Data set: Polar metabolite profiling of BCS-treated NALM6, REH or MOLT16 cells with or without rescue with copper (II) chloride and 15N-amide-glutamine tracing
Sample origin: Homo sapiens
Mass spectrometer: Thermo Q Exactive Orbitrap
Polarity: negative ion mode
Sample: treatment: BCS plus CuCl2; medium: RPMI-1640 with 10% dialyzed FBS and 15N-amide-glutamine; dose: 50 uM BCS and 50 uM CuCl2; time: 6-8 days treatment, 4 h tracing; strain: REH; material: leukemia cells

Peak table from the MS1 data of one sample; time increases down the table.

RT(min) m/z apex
8.49 383.065 2.9e5
8.49 261.073 2.7e5
8.49 244.023 2.6e5
8.49 346.059 2.3e5
8.49 232.047 2.2e5
8.49 511.106 2.1e5
8.49 405.069 2.0e5
8.49 337.089 1.9e5
8.49 285.050 1.7e5
8.49 285.073 1.7e5
8.49 408.080 1.6e5
8.49 82.030 1.6e5
8.49 351.074 1.5e5
8.51 288.041 1.9e6
8.51 323.043 1.5e6
8.51 362.054 1.4e6
8.51 319.048 1.0e6
8.51 322.047 2.6e5
8.51 540.988 2.5e5
8.51 360.039 2.5e5
8.51 347.063 1.8e5
8.52 191.040 2.0e6
8.52 229.977 1.1e6
8.52 249.026 9.8e5
8.52 230.068 7.0e5
8.52 361.058 5.1e5
8.52 367.015 5.0e5
8.52 333.063 4.8e5
8.52 196.987 4.2e5
8.52 378.049 4.1e5
8.52 319.079 4.0e5
8.52 158.995 3.7e5
8.52 217.036 3.3e5
8.52 364.070 3.0e5
8.52 228.010 2.8e5
8.52 241.048 2.8e5
8.52 318.052 2.5e5
8.52 407.064 2.4e5
8.52 359.063 2.2e5
8.52 273.043 2.1e5
8.52 363.074 2.0e5
8.52 497.025 1.9e5
8.52 229.036 1.8e5
8.52 459.060 1.8e5
8.52 374.054 1.8e5
8.52 616.087 1.8e5
8.52 419.066 1.7e5
8.52 505.066 1.7e5
8.53 336.058 2.3e6
8.53 351.038 1.7e6
8.53 297.006 2.8e5
8.53 347.043 2.1e5
8.53 397.043 2.0e5
8.54 316.036 1.4e6
8.54 316.068 1.2e6
8.54 375.999 9.2e5
8.54 127.005 8.8e5
8.54 389.053 7.3e5
8.54 222.993 7.2e5
8.54 333.028 7.1e5
8.54 378.037 7.1e5
8.54 83.014 6.8e5
8.54 100.041 6.6e5
8.54 358.040 6.3e5
8.54 365.043 6.0e5
8.54 86.001 5.8e5
8.54 305.016 5.1e5
8.54 361.023 5.0e5
8.54 339.047 4.5e5
8.54 350.042 4.2e5
8.54 380.037 4.1e5
8.54 72.993 3.7e5
8.54 347.032 3.1e5
8.54 395.009 2.9e5
8.54 445.044 2.9e5
8.54 244.047 2.5e5
8.54 465.071 2.4e5
8.54 324.047 2.4e5
8.54 438.091 2.4e5
8.54 347.073 2.1e5
8.54 343.047 2.1e5
8.54 238.979 2.0e5
8.54 312.011 1.9e5
8.54 520.075 1.8e5
8.54 314.021 1.8e5
8.54 406.993 1.7e5
8.54 328.992 1.7e5
8.54 389.065 1.7e5
8.54 463.055 1.7e5
8.54 461.039 1.6e5
8.54 295.067 1.6e5
8.56 298.026 7.5e5
8.56 344.043 8.9e5
8.56 408.060 5.8e5
8.56 435.059 5.3e5
8.56 408.047 5.1e5
8.56 283.988 3.5e5
8.56 466.085 2.6e5
8.56 441.016 2.6e5
8.56 395.063 2.5e5
8.56 404.045 2.5e5
8.56 335.009 2.4e5
8.56 489.070 2.1e5
8.56 325.042 2.1e5
8.56 309.083 2.0e5
8.56 392.065 2.0e5
8.56 246.058 1.9e5
8.58 344.031 2.3e6
8.58 313.018 6.4e5
8.58 315.017 3.3e5
8.59 379.033 2.2e6
8.59 409.044 1.4e6
8.59 154.016 1.3e6
8.59 214.997 1.1e6
8.59 235.047 8.8e5
8.59 301.038 6.8e5
8.59 140.985 5.7e5
8.59 210.984 4.5e5
8.59 423.006 3.6e5
8.59 378.998 3.3e5
8.59 512.090 3.2e5
8.59 321.066 2.5e5
8.59 423.039 2.0e5
8.59 511.107 2.0e5
8.59 427.053 1.9e5
8.59 397.009 1.9e5
8.59 375.039 1.8e5
8.59 494.080 1.7e5
8.61 85.030 1.6e6
8.61 247.047 9.8e5
8.61 202.974 9.1e5
8.61 396.971 5.2e5
8.61 216.994 4.1e5
8.61 297.023 4.0e5
8.61 319.031 3.3e5
8.61 304.068 3.1e5
8.61 377.017 2.7e5
8.61 447.060 2.3e5
8.61 439.074 2.2e5
8.61 317.071 2.1e5
8.61 448.075 2.1e5
8.61 346.047 1.9e5
8.61 405.048 1.9e5
8.61 298.998 1.8e5
8.61 425.004 1.8e5
8.61 281.028 1.8e5
8.61 359.043 1.7e5
8.63 405.030 2.9e5
8.64 98.967 2.0e6
8.64 226.013 8.7e5
8.64 406.044 6.3e5
8.64 181.995 6.0e5
8.64 371.047 4.4e5
8.64 449.076 2.5e5
8.64 263.059 2.4e5
8.64 289.045 2.2e5
8.64 339.057 2.2e5
8.64 236.078 1.7e5
8.64 360.027 1.7e5
8.64 366.986 1.6e5
8.64 361.040 1.5e5
8.66 208.987 1.0e6
8.66 134.047 5.9e5
8.66 215.033 5.1e5
8.66 586.993 3.5e5
8.66 264.073 3.0e5
8.66 204.971 2.8e5
8.66 515.090 2.7e5
8.66 398.058 2.6e5
8.66 367.052 1.9e5
8.66 324.066 1.9e5
8.68 244.024 1.7e5
8.69 401.066 5.5e5
8.69 162.042 4.9e5
8.69 145.037 4.1e5
8.69 160.993 3.9e5
8.69 228.010 2.6e5
8.69 395.083 2.3e5
8.69 290.100 2.2e5
8.70 364.119 5.6e5
8.71 393.080 4.4e5
8.71 345.075 2.6e5
8.71 114.021 2.3e5
8.71 165.030 2.2e5
8.71 423.060 1.7e5
8.71 400.069 1.6e5
8.71 279.036 1.5e5
8.73 373.069 2.3e5
8.73 231.052 9.3e5
8.73 307.031 5.0e5
8.73 325.042 3.5e5
8.73 145.003 2.4e5
8.73 432.061 2.3e5
8.73 523.099 1.7e5
8.76 141.032 1.4e6
8.76 75.009 9.3e5
8.76 423.090 5.9e5
8.76 292.074 4.6e5
8.76 123.063 3.8e5
8.76 506.982 3.2e5
